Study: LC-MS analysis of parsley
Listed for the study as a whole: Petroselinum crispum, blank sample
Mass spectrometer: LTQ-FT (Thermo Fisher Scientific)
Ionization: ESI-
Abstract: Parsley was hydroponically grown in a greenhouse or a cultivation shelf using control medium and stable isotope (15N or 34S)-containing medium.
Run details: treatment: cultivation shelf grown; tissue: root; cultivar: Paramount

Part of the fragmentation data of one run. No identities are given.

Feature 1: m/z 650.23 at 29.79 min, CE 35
218.12	21
219.18	14
431.22	100
432.16	94
633.35	2

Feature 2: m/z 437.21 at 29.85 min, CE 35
218.12	100

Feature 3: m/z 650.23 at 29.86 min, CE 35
218.08	26
219.18	7
431.22	100
432.32	86
447.21	3
633.24	2

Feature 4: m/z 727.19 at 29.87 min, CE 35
303.13	3
321.11	6
387.08	6
405.02	5
623.27	10
709.20	100

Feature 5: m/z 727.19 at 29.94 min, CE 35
303.11	5
321.09	6
387.04	8
405.20	7
581.15	3
623.21	15
683.45	2
685.20	4
708.70	6
709.32	100

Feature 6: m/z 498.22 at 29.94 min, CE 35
160.11	3
218.20	10
279.13	100
480.24	3

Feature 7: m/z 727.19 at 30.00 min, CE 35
303.00	3
321.03	6
345.13	3
387.08	6
405.01	7
581.27	2
623.30	12
685.31	2
709.20	100

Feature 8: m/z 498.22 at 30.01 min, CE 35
159.90	2
218.20	16
279.23	100
452.11	5
454.21	4
479.47	3
480.22	3

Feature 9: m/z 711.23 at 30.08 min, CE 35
279.13	100
431.23	57

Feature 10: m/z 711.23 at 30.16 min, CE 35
279.10	100
431.19	41

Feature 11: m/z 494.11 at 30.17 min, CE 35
431.27	100

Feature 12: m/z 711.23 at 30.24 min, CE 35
279.11	100
429.40	3
431.19	48
461.38	2
578.31	3
665.18	3
667.20	4
693.42	5

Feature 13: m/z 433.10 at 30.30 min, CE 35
150.04	9
167.08	7
167.93	26
169.01	5
239.15	11
257.05	20
283.09	10
301.14	100
389.19	7
415.15	70

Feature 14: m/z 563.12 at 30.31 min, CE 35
355.22	14
517.23	2
519.22	100

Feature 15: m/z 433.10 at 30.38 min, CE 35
149.95	9
166.96	7
167.93	25
168.98	7
239.06	10
257.14	20
283.13	9
301.07	100
389.30	7
415.18	62

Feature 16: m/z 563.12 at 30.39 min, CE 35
355.24	20
516.95	5
519.25	100
545.08	2

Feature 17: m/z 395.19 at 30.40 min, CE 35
233.15	4
335.14	4
349.19	100
377.21	3

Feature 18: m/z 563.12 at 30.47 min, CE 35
355.22	8
516.93	3
519.26	100

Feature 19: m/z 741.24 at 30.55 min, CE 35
323.11	14
411.26	35
565.28	54
566.32	24
608.85	24
609.49	8
696.36	100
697.28	67
705.25	8
723.24	21

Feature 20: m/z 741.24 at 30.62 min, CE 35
323.27	7
329.25	37
411.25	100
427.34	12
564.63	8
565.41	18
566.31	13
696.56	47
697.50	49
723.26	20

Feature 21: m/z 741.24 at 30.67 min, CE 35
279.14	6
329.18	18
411.32	49
427.32	31
565.21	17
591.60	7
653.22	7
696.40	100
697.42	48
723.28	20

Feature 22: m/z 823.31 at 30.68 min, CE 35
411.31	100
596.33	2
617.61	3
662.58	2
735.55	4
743.67	2
793.41	22
805.32	6

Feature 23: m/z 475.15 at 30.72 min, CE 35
172.96	15
175.04	22
299.24	24
411.37	19
415.23	58
428.35	64
429.24	71
439.37	21
456.39	23
457.21	100

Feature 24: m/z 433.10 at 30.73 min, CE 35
150.00	6
166.94	5
167.96	26
178.96	5
239.12	11
257.09	17
283.21	9
301.20	100
389.26	8
415.22	65

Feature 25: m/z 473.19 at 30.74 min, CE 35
427.35	100

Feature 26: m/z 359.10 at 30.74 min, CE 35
313.10	100

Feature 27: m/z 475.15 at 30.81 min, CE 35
173.07	20
175.02	23
411.32	22
415.32	28
427.60	26
428.39	100
429.24	66
430.12	24
456.54	33
457.37	62

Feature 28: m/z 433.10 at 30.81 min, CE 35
150.02	5
167.05	7
167.95	26
169.07	9
179.05	5
239.10	13
257.12	18
283.09	7
301.08	100
415.23	60

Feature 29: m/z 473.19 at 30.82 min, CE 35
427.24	100

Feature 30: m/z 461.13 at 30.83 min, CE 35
167.04	4
193.00	13
337.10	62
355.16	100

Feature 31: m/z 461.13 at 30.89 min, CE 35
193.02	17
337.16	62
355.12	100

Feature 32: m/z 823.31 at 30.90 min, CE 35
329.17	2
411.23	100
793.40	9

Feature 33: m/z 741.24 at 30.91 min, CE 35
281.33	55
427.26	84
428.45	62
469.12	61
506.09	77
610.37	61
682.02	73
697.26	65
706.76	100
707.65	75

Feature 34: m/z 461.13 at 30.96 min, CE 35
192.99	17
337.14	63
355.10	100

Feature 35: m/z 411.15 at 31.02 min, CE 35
129.00	10
157.03	22
161.09	25
174.95	57
235.18	92
240.99	15
349.16	40
351.20	62
365.21	9
393.27	100

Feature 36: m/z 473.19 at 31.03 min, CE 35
427.25	100

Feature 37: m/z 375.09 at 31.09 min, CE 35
110.87	4
166.93	3
173.06	3
329.12	100
357.19	3

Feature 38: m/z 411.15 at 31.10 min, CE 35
129.04	9
157.06	24
161.00	16
175.04	42
235.14	88
293.12	13
349.35	22
351.22	64
365.30	38
393.25	100

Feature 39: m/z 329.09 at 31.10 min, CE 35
151.93	4
166.99	100

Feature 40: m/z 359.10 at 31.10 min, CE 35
313.08	100
341.06	3

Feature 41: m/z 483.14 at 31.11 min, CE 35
439.21	100

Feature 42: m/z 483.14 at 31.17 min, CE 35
439.24	100

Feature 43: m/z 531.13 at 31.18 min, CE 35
178.08	5
193.01	100
337.30	4
355.28	3
513.27	4

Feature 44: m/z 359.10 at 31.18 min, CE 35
197.09	4
313.03	100
341.15	6

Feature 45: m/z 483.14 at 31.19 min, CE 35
159.06	2
439.22	100
440.24	34
465.17	3

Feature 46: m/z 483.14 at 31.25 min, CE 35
439.25	100

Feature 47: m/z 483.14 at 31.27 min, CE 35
321.28	3
439.25	91
440.31	100
465.25	6

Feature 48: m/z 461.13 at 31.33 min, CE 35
193.05	17
337.13	71
355.15	100
417.27	5

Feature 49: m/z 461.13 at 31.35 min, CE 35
136.90	3
193.09	15
194.09	3
337.14	48
338.13	27
355.09	100
356.07	49
417.21	7
418.16	3

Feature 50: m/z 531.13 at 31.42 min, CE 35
178.07	10
193.10	100

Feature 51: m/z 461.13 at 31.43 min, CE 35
136.89	3
161.05	2
193.10	18
337.11	60
355.11	100
417.25	10
419.19	2

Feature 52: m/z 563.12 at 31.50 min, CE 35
519.22	100

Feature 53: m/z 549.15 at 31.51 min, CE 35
249.17	48
267.15	19
369.12	20
387.14	100
429.24	5
433.32	7
489.28	4
505.22	4
531.56	2

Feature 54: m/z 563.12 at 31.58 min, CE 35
519.23	100

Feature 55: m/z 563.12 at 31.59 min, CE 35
519.20	16
520.25	100

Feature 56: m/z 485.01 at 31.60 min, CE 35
321.10	3
405.13	100
440.16	18
441.35	2

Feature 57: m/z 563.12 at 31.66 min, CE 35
519.24	100

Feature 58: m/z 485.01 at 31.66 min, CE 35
321.07	2
405.14	100
440.25	2

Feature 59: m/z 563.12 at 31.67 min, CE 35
519.46	10
520.24	100

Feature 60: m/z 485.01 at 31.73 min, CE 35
321.00	3
405.11	100

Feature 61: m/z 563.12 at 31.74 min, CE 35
520.27	100

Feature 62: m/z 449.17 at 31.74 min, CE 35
220.85	40
287.18	25
337.05	18
351.28	18
361.19	19
403.18	30
404.32	36
405.25	100
430.08	16
431.16	63

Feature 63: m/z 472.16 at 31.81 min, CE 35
300.19	42
342.51	2
343.22	18
385.26	7
404.22	100
411.32	7
428.10	4
429.29	17
454.23	20

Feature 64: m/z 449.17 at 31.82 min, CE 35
134.78	25
220.89	34
251.15	29
269.11	37
361.27	49
389.07	23
403.28	85
405.17	100
431.20	86
440.71	66

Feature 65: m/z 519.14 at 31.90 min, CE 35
283.29	23
301.07	25
388.35	24
415.16	100
445.22	43
447.36	84
459.21	31
474.33	58
475.41	28
501.24	40

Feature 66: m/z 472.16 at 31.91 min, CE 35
300.11	41
343.20	25
356.13	2
385.38	9
386.18	3
404.24	100
411.24	12
428.44	3
429.32	16
454.19	25

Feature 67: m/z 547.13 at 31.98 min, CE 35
503.19	100

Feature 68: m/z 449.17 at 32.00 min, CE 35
220.94	55
271.92	24
281.35	23
315.15	24
317.23	32
320.30	23
361.15	88
403.04	25
404.96	100
431.37	52

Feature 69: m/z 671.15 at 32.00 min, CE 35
283.12	16
585.33	3
627.34	100
652.73	2
653.36	2

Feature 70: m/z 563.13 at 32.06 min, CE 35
519.20	100

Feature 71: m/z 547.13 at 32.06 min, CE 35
503.26	100

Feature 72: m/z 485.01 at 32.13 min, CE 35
241.03	2
321.08	3
405.09	100
440.28	2

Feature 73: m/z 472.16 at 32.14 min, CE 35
300.14	42
343.14	29
356.30	3
385.27	7
386.26	3
404.26	100
411.31	9
428.33	3
429.28	14
454.20	23

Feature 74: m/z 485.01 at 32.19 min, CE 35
321.07	3
405.10	100
440.24	3

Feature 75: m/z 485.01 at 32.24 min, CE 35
321.11	3
405.13	100
440.23	3

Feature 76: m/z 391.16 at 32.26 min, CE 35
161.09	4
179.08	6
259.02	3
345.19	100
347.13	4
363.28	2
373.33	4

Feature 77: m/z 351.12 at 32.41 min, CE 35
182.99	4
184.11	5
247.19	5
259.06	6
289.10	100
291.04	16
303.20	10
307.17	40
321.25	8
333.02	53

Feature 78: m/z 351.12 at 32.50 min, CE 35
184.03	5
247.13	3
259.21	6
289.10	100
291.22	22
303.24	6
307.09	62
321.23	12
332.56	9
333.22	49

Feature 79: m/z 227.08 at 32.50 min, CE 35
181.10	100
183.08	2

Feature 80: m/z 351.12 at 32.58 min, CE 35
247.20	8
259.07	4
273.09	4
289.13	95
291.20	38
303.13	8
305.12	5
307.17	100
321.26	15
333.14	75

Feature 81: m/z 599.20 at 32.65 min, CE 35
291.12	7
361.24	12
373.28	44
390.97	100
512.64	22
543.99	7
552.92	97
555.31	28
580.40	6
581.31	17

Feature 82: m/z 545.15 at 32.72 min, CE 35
221.04	2
323.09	8
383.15	100
457.34	5

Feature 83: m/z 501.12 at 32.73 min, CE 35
163.08	100
223.13	11
325.12	7
337.18	19
338.24	8
339.30	25
357.26	22
421.21	14
455.25	8
483.30	15

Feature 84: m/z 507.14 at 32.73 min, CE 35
254.06	13
342.95	26
419.30	11
421.19	9
423.33	100
427.23	20
445.35	10
461.20	60
463.25	25
489.38	16

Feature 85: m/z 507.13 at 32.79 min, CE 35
343.11	47
390.35	22
392.19	18
423.27	96
427.22	35
431.53	22
445.42	24
461.22	100
463.25	50
489.00	26

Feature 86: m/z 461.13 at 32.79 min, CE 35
148.98	9
167.05	17
209.05	7
221.10	5
233.10	8
239.13	11
293.21	100
299.12	12
371.21	33
401.20	40

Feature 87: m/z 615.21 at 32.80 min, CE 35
331.27	37
332.31	79
419.83	40
494.14	36
528.17	35
535.14	46
569.34	100
571.25	97
578.19	40
597.20	58

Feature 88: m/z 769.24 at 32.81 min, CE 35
293.17	7
371.40	7
401.13	6
461.29	100
707.28	10
717.27	12
725.13	5
735.37	6
750.51	9
751.18	19

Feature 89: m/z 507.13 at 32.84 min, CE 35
255.41	17
343.01	29
345.10	23
390.65	18
423.10	20
427.31	19
431.12	17
461.36	100
463.33	34
470.41	18

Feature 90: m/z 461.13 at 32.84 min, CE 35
148.93	9
167.04	14
209.02	8
233.08	16
239.09	7
293.19	100
299.22	8
341.09	7
371.15	33
401.14	49

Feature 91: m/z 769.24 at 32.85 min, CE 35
262.88	6
293.12	12
371.16	4
401.02	4
461.18	100
605.23	4
673.15	3
707.27	9
735.41	5
751.33	17

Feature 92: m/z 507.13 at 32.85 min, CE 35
183.04	14
358.13	20
403.23	15
421.06	100
445.58	14
461.48	17
462.17	14
464.13	21
489.52	21
490.34	32

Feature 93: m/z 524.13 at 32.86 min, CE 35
174.96	8
293.00	6
347.19	13
438.28	5
461.22	100
463.38	12
464.37	10
480.19	7
505.38	20
506.40	15

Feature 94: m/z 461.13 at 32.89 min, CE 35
149.00	11
166.93	18
209.06	8
233.12	13
239.12	8
293.09	100
299.20	12
341.16	6
371.24	38
401.16	46

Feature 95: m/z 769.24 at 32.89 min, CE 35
293.04	8
371.15	6
461.19	100
653.23	5
664.39	4
706.78	8
707.42	9
717.34	6
735.19	4
751.10	13

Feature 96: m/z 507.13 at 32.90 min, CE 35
182.91	14
223.16	23
270.14	27
345.24	16
359.14	25
421.28	100
461.64	35
462.82	11
463.61	12
490.21	27

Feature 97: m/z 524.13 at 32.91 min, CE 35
174.66	5
185.05	5
347.28	6
461.22	100
463.34	12
464.34	7
478.16	8
484.29	16
505.28	35
506.32	9

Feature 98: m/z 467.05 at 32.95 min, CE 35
381.17	47
423.14	100
431.30	7
449.13	5

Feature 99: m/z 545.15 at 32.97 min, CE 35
193.22	2
323.11	8
365.21	3
383.20	100
423.17	2
455.39	5
501.10	2

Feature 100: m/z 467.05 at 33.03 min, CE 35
381.16	52
423.12	100
431.31	4
449.13	5
